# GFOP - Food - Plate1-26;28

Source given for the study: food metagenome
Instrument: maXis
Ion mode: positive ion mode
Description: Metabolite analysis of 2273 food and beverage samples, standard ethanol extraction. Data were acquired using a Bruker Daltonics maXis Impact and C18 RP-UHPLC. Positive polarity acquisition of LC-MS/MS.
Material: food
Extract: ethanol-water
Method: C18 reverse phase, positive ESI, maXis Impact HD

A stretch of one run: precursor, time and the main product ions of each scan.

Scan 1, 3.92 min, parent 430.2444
strong (>30%): 216.1234
medium (5-30%): 217.1276 159.0634 242.1431 123.1194 216.0776

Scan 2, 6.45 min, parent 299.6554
strong (>30%): 284.2952 106.0841 280.2661 81.0706 250.2529
medium (5-30%): 285.2960

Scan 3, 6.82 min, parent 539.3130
strong (>30%): 483.2479 104.1077
medium (5-30%): 484.2512 146.9818 337.2743 502.3281 473.1972 337.2062 539.3134 86.0975 184.0731
weak (<5%): 510.2772 509.7792 503.3342 240.1002 474.2027 502.2640 338.2762

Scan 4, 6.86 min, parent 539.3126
strong (>30%): 483.2471 104.1067 537.3000
medium (5-30%): 484.2521 337.2738 146.9822 502.3316 473.1969 539.3120 439.2173
weak (<5%): 86.0978 338.2844

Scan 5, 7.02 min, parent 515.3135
strong (>30%): 459.2482 104.1075
medium (5-30%): 313.2740 146.9816 460.2509 478.3279 515.3139
weak (<5%): 314.2777 86.0971 184.0735 485.7772 479.3300 449.1974 486.2770 415.2241 105.1117 240.0979

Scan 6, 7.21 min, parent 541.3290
strong (>30%): 539.3184 485.2630
medium (5-30%): 104.1072 146.9812 339.2895 486.2686 541.3264 504.3429 184.0740
weak (<5%): 475.2113 86.0970 337.2052 340.2898 339.2194 293.0496 505.3459

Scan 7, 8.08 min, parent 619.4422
strong (>30%): 619.4392 540.0056
medium (5-30%): 477.9900 558.0185 475.9937 393.9692 455.9881 413.9730 351.9613 415.9749 331.9545 541.0071 457.9844
weak (<5%): 289.9431 478.9890 353.9586 333.9460 395.9627 287.9475 290.9300 411.9812 559.0215

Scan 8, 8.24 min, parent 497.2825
strong (>30%): 494.5645 495.5712
medium (5-30%): 497.2820

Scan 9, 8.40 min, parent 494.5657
strong (>30%): 494.5678
weak (<5%): 494.5071

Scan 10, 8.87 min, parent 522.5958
strong (>30%): 522.5959
medium (5-30%): 184.0715 520.5836

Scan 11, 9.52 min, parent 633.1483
strong (>30%): 633.1497
medium (5-30%): 357.0719 355.0723 356.0729 285.0112 358.0687 224.0637 299.0623 373.1010 287.0065 301.0583 223.0638 225.0594 300.0619
weak (<5%): 359.0281 372.0999 286.0086 361.0271 360.0287 359.0624 371.1119

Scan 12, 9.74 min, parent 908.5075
strong (>30%): 305.9810 908.5099
medium (5-30%): 306.9833 303.9847
weak (<5%): 307.9827 305.9321 603.5378 906.5060 905.7379 604.5408 504.3457 184.0745

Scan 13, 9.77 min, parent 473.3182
strong (>30%): 361.1923 305.1301
medium (5-30%): 362.1957 249.0670 417.2548 306.1340 418.2585 250.0714
weak (<5%): 363.1960

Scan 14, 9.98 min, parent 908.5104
strong (>30%): 305.9810 908.5052
medium (5-30%): 306.9804 303.9856 904.7433 307.9803
weak (<5%): 283.9979 905.7452 906.5097 603.5336 104.1049 605.5418 604.5278 184.0752 627.2570

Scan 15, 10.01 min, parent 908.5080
strong (>30%): 305.9803 908.5084
medium (5-30%): 306.9812 303.9867 905.7488
weak (<5%): 906.5103 283.9978 307.9742 603.5309 604.5414 904.7203 289.9809 504.3298 284.9955 628.2755

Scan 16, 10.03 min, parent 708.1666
strong (>30%): 708.1705
medium (5-30%): 361.0234 357.0723 300.0630 301.0597 358.0724 356.0706
weak (<5%): 285.0135 225.0582 184.0738 302.0575

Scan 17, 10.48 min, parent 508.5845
strong (>30%): 508.5828
weak (<5%): 506.5645

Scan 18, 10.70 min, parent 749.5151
strong (>30%): 148.9984 749.5106 623.5022 605.5497
medium (5-30%): 184.0749 606.5545 601.5201 624.5023 577.5187 602.5199 747.4890 621.4837 469.2674 622.4894 265.2512 121.1005 467.2507 575.5104 607.5550 81.0724 308.2940 339.2945

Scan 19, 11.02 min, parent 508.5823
strong (>30%): 508.5801
medium (5-30%): 506.5645

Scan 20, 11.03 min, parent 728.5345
strong (>30%): 601.5194 602.5231
medium (5-30%): 685.4340 263.2369 265.2520 603.5253 339.2911 337.2734 725.5022 599.5077 183.0387
weak (<5%): 109.0996 148.9982 686.4347 135.1187 95.0857 161.1334 600.5117 245.2262 726.5131 155.0130 123.1165

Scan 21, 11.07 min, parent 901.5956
strong (>30%): 901.6000
weak (<5%): 87.0450 823.5392 707.4415 649.4217

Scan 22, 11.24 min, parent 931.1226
strong (>30%): 931.1188
weak (<5%): 591.3638 707.4663 881.5790 200.1207 649.4144 877.7562 87.0455 417.2395

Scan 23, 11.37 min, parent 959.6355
strong (>30%): 959.6375
medium (5-30%): 957.6568 903.7479 200.1221 649.4120
weak (<5%): 533.3257 957.1574 707.4500 939.6229 765.5014 417.2421 258.1636

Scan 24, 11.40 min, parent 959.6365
strong (>30%): 959.6378
medium (5-30%): 707.4600
weak (<5%): 903.7440 765.4979 649.4140 117.0936 591.3950 957.1609 533.3352 881.5731 229.1442 823.5380 475.2802 824.5455

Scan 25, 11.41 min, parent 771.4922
strong (>30%): 771.4889
medium (5-30%): 491.2549 325.2132 601.5187 467.2533 469.2674 327.2245
weak (<5%): 489.2429 170.9812 769.6248 769.4675 194.9986

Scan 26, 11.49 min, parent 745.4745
strong (>30%): 745.4742 601.5174 623.5031 148.9962
medium (5-30%): 602.5237 467.2528 489.2305 624.4920 301.2094 621.4920 575.4954 121.1035 325.2124 469.2613 167.0066
weak (<5%): 95.0871 743.4538 81.0700 155.0081

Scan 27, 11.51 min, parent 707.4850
strong (>30%): 639.4957 640.4962
medium (5-30%): 641.5024
weak (<5%): 705.7938

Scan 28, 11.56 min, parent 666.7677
strong (>30%): 666.7708
medium (5-30%): 652.1213 475.2961 452.2827 651.7620

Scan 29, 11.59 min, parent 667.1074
strong (>30%): 667.1020
medium (5-30%): 533.3368 651.4384

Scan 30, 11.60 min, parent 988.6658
strong (>30%): 988.6587
medium (5-30%): 986.7000
weak (<5%): 707.4590 533.3309 206.1403
